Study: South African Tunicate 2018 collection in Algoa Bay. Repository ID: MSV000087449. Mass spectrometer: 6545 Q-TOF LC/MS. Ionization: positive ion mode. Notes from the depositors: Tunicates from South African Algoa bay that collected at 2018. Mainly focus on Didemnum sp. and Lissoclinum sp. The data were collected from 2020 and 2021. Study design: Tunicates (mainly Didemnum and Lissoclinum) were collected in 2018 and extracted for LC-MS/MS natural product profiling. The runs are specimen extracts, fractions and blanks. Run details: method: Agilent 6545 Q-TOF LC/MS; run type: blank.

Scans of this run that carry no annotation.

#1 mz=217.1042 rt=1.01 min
major [> 20 %]: 55.9342, 66.0352, 104.0594, 142.0397, 168.8984 | minor [≤ 20 %]: 58.9957, 84.9562, 98.9063, 115.9132

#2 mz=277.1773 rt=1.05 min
major [> 20 %]: 156.9557, 277.1754 | minor [≤ 20 %]: 99.0829, 119.0585, 123.0807, 129.0919, 135.0795, 151.0574, 151.0748, 153.8475, 154.0635, 161.9163, 190.8566, 196.9635, 217.1180, 219.1347, 221.8510, 226.0142, 236.8533, 237.8816, 257.8879, 258.8943

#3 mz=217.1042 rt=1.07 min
major [> 20 %]: 55.0528, 111.8685, 113.9050, 134.8922, 170.8625, 174.0907, 201.1604, 201.1798, 217.1010 | minor [≤ 20 %]: 118.9386, 130.9595, 161.1308

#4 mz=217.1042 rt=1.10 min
major [> 20 %]: 55.0554, 57.9354, 72.9357, 81.0561, 98.9102, 101.9038, 105.9217, 120.9517, 160.0867 | minor [≤ 20 %]: 111.8675

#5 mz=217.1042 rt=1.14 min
major [> 20 %]: 107.0832, 111.8666, 111.8911, 113.9097, 120.0795, 121.0742, 127.8637, 136.0588, 136.0870, 155.9016, 161.1302, 171.8535, 201.9659, 217.1027 | minor [≤ 20 %]: 112.8951, 117.0687, 130.8824, 157.8957, 162.9216, 169.8647, 191.1256

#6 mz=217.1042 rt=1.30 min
major [> 20 %]: 65.0386, 77.0398, 104.0607, 105.0459, 118.9193, 157.0882 | minor [≤ 20 %]: 55.9362

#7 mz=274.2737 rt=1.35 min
major [> 20 %]: 57.0522, 70.0627, 85.1016, 106.0845, 200.1518, 207.1730, 274.2717 | minor [≤ 20 %]: 57.0710, 73.9452, 126.8757, 176.1399, 230.2479, 231.1342, 233.1643, 234.1474, 256.2560

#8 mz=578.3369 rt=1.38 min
major [> 20 %]: 87.0417, 89.0607, 103.0372, 133.0851, 164.0997, 177.1124, 191.0762, 502.8137, 534.6884, 538.8519, 561.3035 | minor [≤ 20 %]: 129.0537, 341.2054, 425.1337, 429.7244, 531.3403

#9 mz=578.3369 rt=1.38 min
major [> 20 %]: 89.0580, 103.0394, 460.7213 | minor [≤ 20 %]: 121.0841, 309.0956, 392.7430, 488.1251

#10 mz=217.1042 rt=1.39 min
major [> 20 %]: 57.0712, 67.9341, 84.9593, 88.0749, 100.9249, 108.0565, 111.8900, 134.0694, 136.9317, 138.1013, 149.1049, 161.0597, 161.0789, 200.9195, 201.1261, 202.0975 | minor [≤ 20 %]: 107.0542, 111.8675, 113.9054

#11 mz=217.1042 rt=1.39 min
major [> 20 %]: 55.9350, 56.9644, 102.9421, 127.8628, 156.0874 | minor [≤ 20 %]: 134.0596, 182.9176

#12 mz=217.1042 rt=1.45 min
major [> 20 %]: 68.0241, 84.9568, 111.0272, 128.8700, 129.8805, 129.9004, 142.0034, 142.9082, 144.9089, 145.1000, 154.0949, 172.8632, 179.0826, 203.1428, 217.1028 | minor [≤ 20 %]: 57.0708, 127.8644, 129.9145, 137.0703, 164.1170

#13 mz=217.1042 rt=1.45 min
major [> 20 %]: 72.0786, 84.9593, 105.0713, 109.8948, 111.8671, 127.8604, 141.0687, 161.0812, 162.1024 | minor [≤ 20 %]: 82.9976, 128.8722

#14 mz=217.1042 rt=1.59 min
major [> 20 %]: 53.0370, 55.9337, 70.0658, 72.9364, 80.0480, 91.0532, 127.8626, 144.9046 | minor [≤ 20 %]: 56.9349, 86.9663, 132.0539, 147.1048

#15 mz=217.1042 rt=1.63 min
major [> 20 %]: 102.0903, 111.8699, 111.8903, 119.0887, 127.8638, 128.8934, 129.8774, 136.0921, 157.0940, 157.8957, 163.1486, 172.8611, 177.1132, 200.9162, 217.1022 | minor [≤ 20 %]: 144.8676, 204.1541

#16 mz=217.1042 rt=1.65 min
major [> 20 %]: 55.9348, 77.0390, 111.8685, 113.9052, 129.8811, 132.0894, 133.0729, 144.9171, 158.0797, 160.9234, 162.0953, 204.9037 | minor [≤ 20 %]: 111.8898, 140.8709, 202.9944

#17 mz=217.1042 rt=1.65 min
major [> 20 %]: 55.9351, 72.9363, 98.9825, 105.0464, 106.0642, 111.8932, 127.8662, 128.0588 | minor [≤ 20 %]: 102.9417

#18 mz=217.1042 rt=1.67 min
major [> 20 %]: 56.9431, 64.9273, 84.0075, 84.9361, 128.8956, 129.8768, 130.8923, 137.1038, 142.0032, 156.8652, 161.1304, 198.9893, 200.0923, 217.1043 | minor [≤ 20 %]: 89.9378, 109.0303, 113.9055, 118.9048, 132.0675, 176.0984

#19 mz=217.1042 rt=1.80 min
major [> 20 %]: 61.0099, 98.0683, 136.0873, 137.0715, 162.0561, 163.0952, 164.0909, 177.1132, 189.1382, 190.9059, 200.1177, 200.9207, 217.1030 | minor [≤ 20 %]: 111.8675, 136.1032, 156.8680

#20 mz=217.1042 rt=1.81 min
major [> 20 %]: 72.0438, 85.9367, 97.0870, 111.8693, 111.8911, 113.8685, 161.9084, 172.8631, 178.0787, 187.0953, 200.1971, 217.1031 | minor [≤ 20 %]: 105.0680, 111.9135, 112.8697, 118.0684, 120.0802, 174.1008

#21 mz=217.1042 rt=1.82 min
major [> 20 %]: 55.9349, 69.0323, 77.0372, 95.0461, 104.0475, 117.0683, 124.9371

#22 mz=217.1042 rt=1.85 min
major [> 20 %]: 55.9351, 84.0559, 112.9209, 113.9057, 121.0996, 156.8887, 157.8964, 158.1056, 160.9104, 177.0757, 177.0985, 201.2056, 217.1073 | minor [≤ 20 %]: 57.0712, 111.0534, 120.0539

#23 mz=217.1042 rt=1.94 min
major [> 20 %]: 55.9328, 56.9350, 56.9652, 57.9358, 71.9271, 72.9377, 83.9310, 93.0695, 98.9106, 128.8998, 145.0722 | minor [≤ 20 %]: 67.9347, 127.8605

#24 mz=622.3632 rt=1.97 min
major [> 20 %]: 89.0597, 103.0375, 243.9524 | minor [≤ 20 %]: 186.9604

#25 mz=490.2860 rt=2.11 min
major [> 20 %]: 87.0461, 89.0610, 109.1011, 219.0274, 225.0704, 364.9125 | minor [≤ 20 %]: 203.0917, 389.1250

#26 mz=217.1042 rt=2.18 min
major [> 20 %]: 84.9600, 110.0082, 118.0411, 128.8699, 129.8793, 136.9211, 137.0829, 142.9113, 147.1136, 177.1162 | minor [≤ 20 %]: 119.0849, 135.8884, 157.8969, 217.1024

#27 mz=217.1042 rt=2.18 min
major [> 20 %]: 55.9351, 56.9638, 69.0426, 72.9363, 80.0554, 84.9598, 90.9779, 97.0630, 111.8679, 120.0783, 134.0567, 200.9192 | minor [≤ 20 %]: 55.9584, 102.9422, 122.0803, 122.9493, 177.1098

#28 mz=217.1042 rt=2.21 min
major [> 20 %]: 109.0281, 111.8679, 113.9068, 142.9073, 170.9495, 172.1240, 177.1652, 188.9036, 217.1029 | minor [≤ 20 %]: 56.9356, 88.0748, 118.9191, 144.9134, 176.1218, 201.1002

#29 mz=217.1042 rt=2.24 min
major [> 20 %]: 68.9817, 88.0741, 98.9759, 107.0615, 113.9082, 118.9183, 120.9328, 129.9005, 129.9712, 132.0569, 133.0993, 136.0863, 137.0543, 138.8784, 146.0733, 157.8960, 178.1044, 217.1003 | minor [≤ 20 %]: 141.9126, 161.0574

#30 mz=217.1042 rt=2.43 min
major [> 20 %]: 84.9590, 127.8641, 128.8704, 129.8787, 136.0938, 176.1028, 217.1025 | minor [≤ 20 %]: 58.9593, 71.0495, 107.0626, 142.9119, 162.1421, 201.1152

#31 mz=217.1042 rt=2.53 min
major [> 20 %]: 51.0071, 54.0321, 63.9273, 65.0398, 70.9796, 71.9302, 84.9396, 84.9596, 91.0543, 95.0229, 100.9239, 111.0902, 111.8913, 127.8890, 198.8601 | minor [≤ 20 %]: 55.9349

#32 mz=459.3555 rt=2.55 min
major [> 20 %]: 133.0857, 459.3549 | minor [≤ 20 %]: 87.0439, 99.0422, 231.1211, 307.1069, 308.0150, 330.1186, 365.0138, 367.1934, 369.7604, 392.8824, 402.1560, 402.2221, 415.9649, 442.9518

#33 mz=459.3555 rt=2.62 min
major [> 20 %]: 87.0415, 100.1110, 103.0374, 140.9155, 148.0948, 220.9734, 222.9683, 255.0777, 371.8066, 376.7206 | minor [≤ 20 %]: 142.9078, 204.8932

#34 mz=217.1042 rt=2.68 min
major [> 20 %]: 70.0650, 100.9240, 113.9062, 128.8622, 131.0218, 148.1107, 149.1355, 176.9606, 217.1027 | minor [≤ 20 %]: 176.9114, 201.8880

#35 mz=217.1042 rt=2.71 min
major [> 20 %]: 78.0217, 82.0644, 120.0562, 120.9512 | minor [≤ 20 %]: 82.9316, 94.0628

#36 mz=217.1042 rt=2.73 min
major [> 20 %]: 52.0169, 56.9531, 67.9321, 68.0492, 72.9362, 93.0586, 111.8909, 120.9083, 128.0604, 185.0831 | minor [≤ 20 %]: 55.9334, 72.9702, 111.8676, 117.0497, 121.0764

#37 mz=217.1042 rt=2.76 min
major [> 20 %]: 56.9649, 62.9282, 72.9358, 77.0367, 81.0438, 102.9435, 105.0457 | minor [≤ 20 %]: 102.9911

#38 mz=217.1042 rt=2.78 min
major [> 20 %]: 58.0647, 68.0382, 100.9246, 124.0541, 132.9391, 135.0897, 142.9244, 198.9389, 202.0976 | minor [≤ 20 %]: 79.0519, 127.8647, 128.8685, 129.8795, 136.0626

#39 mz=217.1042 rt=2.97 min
major [> 20 %]: 85.0508, 85.1033, 93.0448, 110.0739, 127.8638, 128.8689, 133.0764, 135.0560, 158.0911, 172.8672, 217.1059 | minor [≤ 20 %]: 135.0797, 176.9103, 199.9448

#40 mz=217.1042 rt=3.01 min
major [> 20 %]: 84.9361, 112.0405, 112.9891, 113.9060, 115.0866, 126.0795, 128.8723, 142.9073, 143.9001, 144.9132, 150.0845, 159.0439, 163.0947, 173.8286, 174.0224, 188.0923, 189.0880, 203.0673, 217.1041 | minor [≤ 20 %]: 106.0892, 118.9063, 150.1001

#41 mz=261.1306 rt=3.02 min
major [> 20 %]: 54.9385, 94.0643, 110.9729, 125.1082, 128.8679, 128.9853, 144.8638, 171.8589, 176.0808, 176.8652, 186.0393, 188.8602, 200.2000 | minor [≤ 20 %]: 173.8598, 192.1358

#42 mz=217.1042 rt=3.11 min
major [> 20 %]: 96.9264, 100.9281, 118.0634, 128.8714, 129.8802, 136.0996, 142.9078, 149.0800, 161.1326, 162.8312, 164.1040, 172.8632, 173.8627, 178.0921 | minor [≤ 20 %]: 105.0682, 130.1466, 217.1027

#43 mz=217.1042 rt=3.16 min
major [> 20 %]: 52.0195, 55.9324, 56.9422, 70.9801, 77.0372, 111.9079, 117.0570, 172.0729

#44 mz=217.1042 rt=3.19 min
major [> 20 %]: 55.0555, 55.9338, 67.0271, 95.0587, 111.8905, 113.9065, 122.0694, 142.9061, 174.8788, 188.1006, 217.1024 | minor [≤ 20 %]: 133.0997, 156.8764, 201.0904

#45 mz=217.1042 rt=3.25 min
major [> 20 %]: 68.9809, 84.9589, 119.0731, 136.0870 | minor [≤ 20 %]: 55.9345, 83.9277, 93.0557, 165.0666, 198.9286

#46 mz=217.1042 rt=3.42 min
major [> 20 %]: 68.0364, 120.0551, 129.8959, 132.9027 | minor [≤ 20 %]: 113.9020, 132.9233, 160.9116

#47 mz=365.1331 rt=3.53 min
major [> 20 %]: 96.9363, 185.0405, 193.0825, 203.0508, 262.2106, 295.8495, 297.8418, 319.8353, 365.1312 | minor [≤ 20 %]: 139.1110, 172.9770, 225.1619, 232.1311, 233.7989, 243.0983, 247.1712, 260.7977, 282.1574, 300.7957, 305.7831, 333.1085, 339.1626

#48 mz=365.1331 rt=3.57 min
major [> 20 %]: 75.0447, 130.0990, 185.0444, 187.0445, 203.0523, 262.2174, 365.1339 | minor [≤ 20 %]: 126.0515, 175.1199, 241.1614, 307.2348, 309.2312, 321.2491

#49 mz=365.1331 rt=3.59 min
major [> 20 %]: 116.0510, 185.0399, 186.0401, 203.0523, 231.1366, 307.2669, 365.1367 | minor [≤ 20 %]: 103.0390, 147.1188, 168.1208, 217.1542, 267.1100, 279.1239, 287.8287, 291.1218

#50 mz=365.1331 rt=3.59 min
major [> 20 %]: 73.0283, 121.1000, 203.1428, 229.0758, 240.8248, 264.7981, 274.8267

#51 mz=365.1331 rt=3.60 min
major [> 20 %]: 55.0532, 57.0699, 77.0366, 98.9029, 235.1522 | minor [≤ 20 %]: 113.8723, 155.0831, 230.8222, 234.9879

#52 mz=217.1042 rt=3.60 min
major [> 20 %]: 72.0481, 84.9589, 87.0444, 111.0655, 129.8786, 135.1032, 147.0786, 172.8828, 178.1314, 200.9150, 217.1064 | minor [≤ 20 %]: 129.9040, 172.1196, 201.8843

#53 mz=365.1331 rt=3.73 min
major [> 20 %]: 203.0560, 365.1354 | minor [≤ 20 %]: 103.0377, 159.1191, 185.0470, 204.8884, 243.1004, 244.0929, 254.8339, 263.2166, 265.1823, 269.1924, 272.7848, 287.1844, 298.7989, 304.1968, 307.2724, 307.7585, 308.0350, 347.2201, 349.1736

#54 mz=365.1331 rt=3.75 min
major [> 20 %]: 185.0406, 203.0516, 204.0547, 365.1359 | minor [≤ 20 %]: 89.0593, 138.0092, 163.0902, 181.8679, 205.0585, 242.1216, 262.0902, 262.2154, 291.0512, 310.0862, 321.1177, 349.1301, 349.1735, 350.8702

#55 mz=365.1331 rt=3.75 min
major [> 20 %]: 107.0733, 133.0121, 183.0362, 185.0928 | minor [≤ 20 %]: 139.0749, 168.8653, 230.1298

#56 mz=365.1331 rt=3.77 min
major [> 20 %]: 185.0428, 203.0515, 307.2715, 365.1335 | minor [≤ 20 %]: 83.0853, 126.0488, 236.9470, 243.0949, 243.1765, 249.1433, 256.8676, 262.2125, 277.8297, 282.1066, 283.1491, 350.2257

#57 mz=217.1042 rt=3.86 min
major [> 20 %]: 55.9352, 65.0391, 84.9591, 100.9171, 131.0831, 134.0716, 186.1004, 202.0733

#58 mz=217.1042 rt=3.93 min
major [> 20 %]: 67.0273, 71.9416, 77.0387, 80.9722, 84.9372, 137.0708, 190.0768

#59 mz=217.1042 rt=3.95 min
major [> 20 %]: 72.0776, 100.9244, 101.0608, 111.8713, 126.9155, 136.0870, 154.8726, 157.0994, 176.1169, 179.1271, 184.9079 | minor [≤ 20 %]: 136.1113

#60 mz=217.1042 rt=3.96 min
major [> 20 %]: 55.0160, 55.9333, 67.0309, 67.0540, 107.0579 | minor [≤ 20 %]: 56.9636

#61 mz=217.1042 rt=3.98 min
major [> 20 %]: 57.0713, 89.0764, 100.9292, 108.0790, 109.0738, 136.0866, 145.9103, 148.0837, 161.0786, 161.0910, 175.0992, 176.1131, 199.0177, 202.1075 | minor [≤ 20 %]: 111.8932, 124.0852, 176.0867, 185.8599

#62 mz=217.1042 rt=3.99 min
major [> 20 %]: 80.0574, 128.0499, 134.0823

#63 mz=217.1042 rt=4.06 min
major [> 20 %]: 71.0838, 84.0108, 98.9737, 107.0834, 135.1130, 136.9193, 144.0831, 147.1165, 149.0590, 160.0821, 171.8589, 177.1103, 205.0874, 217.1026 | minor [≤ 20 %]: 125.1058, 129.8999, 144.1071
